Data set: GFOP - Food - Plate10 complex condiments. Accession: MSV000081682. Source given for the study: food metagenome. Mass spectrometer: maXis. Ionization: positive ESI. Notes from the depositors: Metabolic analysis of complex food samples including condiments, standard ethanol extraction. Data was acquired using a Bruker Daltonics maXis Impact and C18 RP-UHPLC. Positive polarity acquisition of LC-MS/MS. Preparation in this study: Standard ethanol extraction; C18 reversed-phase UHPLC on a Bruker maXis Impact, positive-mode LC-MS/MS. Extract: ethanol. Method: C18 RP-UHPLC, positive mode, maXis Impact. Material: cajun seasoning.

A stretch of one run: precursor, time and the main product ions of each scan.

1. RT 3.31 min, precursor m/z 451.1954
271.129[0.028]
288.135[0.135]
289.141[0.260]
290.147[0.031]
451.194[1.000]

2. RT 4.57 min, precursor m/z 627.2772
289.051[0.051]
477.995[0.052]
480.004[0.049]
542.013[0.090]
560.018[0.049]
623.028[0.074]
624.035[1.000]
625.039[0.230]
625.382[0.120]

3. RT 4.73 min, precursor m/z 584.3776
113.060[0.406]
141.056[0.080]
205.124[0.043]
277.178[0.094]
285.185[0.059]
345.243[0.250]
346.241[0.050]
406.335[0.077]
558.017[0.063]
584.379[1.000]

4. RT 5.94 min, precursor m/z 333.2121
135.044[0.333]
138.091[0.060]
153.114[0.040]
288.160[1.000]
289.162[0.155]

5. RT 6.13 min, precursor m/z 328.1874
135.044[0.277]
143.049[0.099]
151.102[0.054]
171.045[0.092]
201.054[1.000]
202.059[0.068]
286.143[0.567]
287.150[0.047]
328.190[0.057]

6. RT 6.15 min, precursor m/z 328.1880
115.054[0.052]
135.043[0.252]
143.050[0.101]
171.045[0.193]
201.055[1.000]
286.143[0.651]
287.147[0.067]

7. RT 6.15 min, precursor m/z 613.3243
201.056[0.063]
286.144[1.000]
287.148[0.116]
308.126[0.209]
328.187[0.103]

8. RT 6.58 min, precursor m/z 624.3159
112.076[0.072]
227.071[0.280]
228.074[0.040]
312.160[0.525]
313.163[0.103]
540.006[0.097]
622.029[1.000]

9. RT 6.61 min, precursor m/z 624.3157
112.076[0.093]
227.070[0.216]
312.160[0.362]
313.163[0.068]
540.006[0.089]
622.029[1.000]

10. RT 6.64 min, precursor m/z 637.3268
112.076[0.327]
165.114[0.166]
169.064[0.054]
188.093[0.073]
206.104[0.069]
227.070[0.315]
227.106[0.076]
312.159[0.690]
313.163[0.119]
316.193[0.052]
326.177[1.000]
327.176[0.214]
337.277[0.166]

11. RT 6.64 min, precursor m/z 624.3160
312.160[0.058]
540.007[0.101]
622.028[1.000]

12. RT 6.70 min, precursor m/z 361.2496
86.097[0.072]
112.075[0.117]
123.044[0.051]
135.044[1.000]
136.048[0.076]
149.059[0.049]
154.126[0.048]
159.078[0.041]
168.141[0.092]
187.077[0.103]
189.090[0.045]
194.157[0.156]
195.158[0.050]
201.093[0.046]
213.092[0.150]
231.103[0.092]
311.056[0.140]
316.190[0.724]
317.195[0.220]
329.064[0.396]
344.097[0.058]
359.113[0.125]

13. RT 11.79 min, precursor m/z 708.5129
439.210[0.122]
495.269[0.569]
496.269[0.190]
497.270[0.071]
551.332[0.789]
552.330[0.362]
553.331[0.056]
607.391[1.000]
608.393[0.404]
609.397[0.094]
663.457[0.796]
664.459[0.379]
665.461[0.115]

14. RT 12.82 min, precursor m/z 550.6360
298.347[0.045]
550.630[1.000]
